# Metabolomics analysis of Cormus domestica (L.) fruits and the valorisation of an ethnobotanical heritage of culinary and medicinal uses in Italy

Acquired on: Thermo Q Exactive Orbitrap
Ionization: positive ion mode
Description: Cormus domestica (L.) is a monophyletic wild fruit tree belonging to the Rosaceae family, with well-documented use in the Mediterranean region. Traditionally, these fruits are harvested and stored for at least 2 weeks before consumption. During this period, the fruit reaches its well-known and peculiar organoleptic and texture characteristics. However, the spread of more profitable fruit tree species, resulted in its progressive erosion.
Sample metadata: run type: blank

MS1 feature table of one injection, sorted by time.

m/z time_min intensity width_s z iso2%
138.989 12.51 3.9e5 17 - -
118.086 12.51 3.8e5 3 - -
241.104 12.51 3.4e5 4 - -
622.841 12.51 4.0e5 8 - -
172.094 12.51 3.4e5 3 - -
272.944 12.52 1.3e6 59 - -
430.388 12.52 3.6e5 3 - -
293.209 12.52 3.4e5 5 - -
149.006 12.52 1.1e6 23 - -
335.125 12.52 6.7e5 117 - -
267.120 12.52 4.5e5 8 - -
905.755 12.52 4.3e5 17 - -
159.967 12.52 4.2e5 15 - -
295.151 12.52 3.9e5 6 - -
127.123 12.53 7.1e5 99 - -
185.042 12.53 5.1e5 26 - -
908.774 12.53 3.7e5 13 - -
269.172 12.53 3.5e5 3 - -
311.183 12.53 3.1e5 1 - -
306.894 12.53 6.9e5 56 - -
156.954 12.54 5.9e5 59 - -
160.045 12.54 8.0e5 38 - -
150.008 12.54 4.2e5 20 - -
167.067 12.55 5.1e5 9 - -
101.003 12.55 3.5e5 2 - -
203.052 12.56 5.9e5 119 - -
187.058 12.56 3.9e5 3 - -
100.075 12.56 3.8e5 5 - -
369.297 12.56 3.7e5 5 - -
206.987 12.56 3.5e5 2 - -
197.128 12.56 3.2e5 5 - -
213.109 12.56 6.7e5 63 - -
442.845 12.56 4.4e5 13 - -
351.250 12.56 4.3e5 17 - -
140.068 12.56 3.9e5 6 - -
193.008 12.56 3.8e5 8 - -
517.370 12.56 3.5e5 3 - -
471.271 12.57 6.7e5 61 - -
252.960 12.57 4.2e5 3 - -
384.871 12.57 4.0e5 12 - -
193.131 12.57 3.6e5 3 - -
158.086 12.57 3.4e5 3 - -
349.235 12.57 3.2e5 4 - -
702.863 12.57 8.0e5 75 - -
180.909 12.57 3.5e5 3 - -
801.693 12.57 3.2e5 2 - -
294.920 12.58 3.9e5 7 - -
181.000 12.58 3.1e5 3 - -
647.556 12.58 6.5e5 4 - -
205.086 12.58 4.5e5 5 - -
388.342 12.58 4.4e5 4 - -
164.946 12.58 4.0e5 6 - -
195.087 12.58 3.4e5 8 - -
832.821 12.58 3.1e5 3 - -
132.102 12.59 4.3e5 9 - -
121.982 12.59 3.8e5 6 - -
298.200 12.59 5.0e5 38 - -
109.101 12.59 4.7e5 13 - -
76.047 12.59 4.5e5 19 - -
129.066 12.59 3.7e5 3 - -
284.294 12.59 3.5e5 3 - -
494.565 12.59 3.2e5 2 - -
116.990 12.60 5.9e5 4 - -
218.919 12.60 5.9e5 90 - -
615.495 12.60 4.4e5 2 - -
104.107 12.60 3.7e5 7 - -
228.955 12.60 3.6e5 6 - -
144.138 12.61 5.0e5 13 - -
413.323 12.61 4.7e5 10 - -
353.145 12.61 8.7e5 121 - -
123.050 12.61 3.5e5 8 - -
622.841 12.62 3.4e5 2 - -
696.846 12.63 6.9e5 81 - -
302.859 12.63 4.0e5 6 - -
121.053 12.63 3.8e5 2 - -
475.414 12.63 1.6e6 3 1 -
560.503 12.63 1.3e6 3 1 -
590.550 12.63 1.1e6 3 1 -
621.446 12.63 8.3e5 2 - -
245.078 12.63 6.7e5 90 - -
764.833 12.63 6.1e5 86 - -
562.519 12.63 5.6e5 3 - -
193.131 12.63 4.3e5 6 - -
361.234 12.63 4.0e5 15 - -
261.131 12.64 1.3e6 138 - -
197.078 12.64 1.2e6 122 - -
149.018 12.64 9.0e5 12 - -
195.099 12.64 8.2e5 52 - -
419.351 12.64 6.3e5 2 - -
302.245 12.64 4.9e5 9 - -
211.130 12.64 4.7e5 40 - -
162.958 12.64 4.5e5 21 - -
395.303 12.64 4.3e5 44 - -
137.057 12.64 4.2e5 9 - -
372.319 12.64 4.2e5 6 - -
584.837 12.64 3.7e5 5 - -
908.773 12.64 3.2e5 2 - -
107.049 12.64 9.2e5 3 - -
161.056 12.64 6.9e5 59 - -
210.905 12.64 4.5e5 42 - -
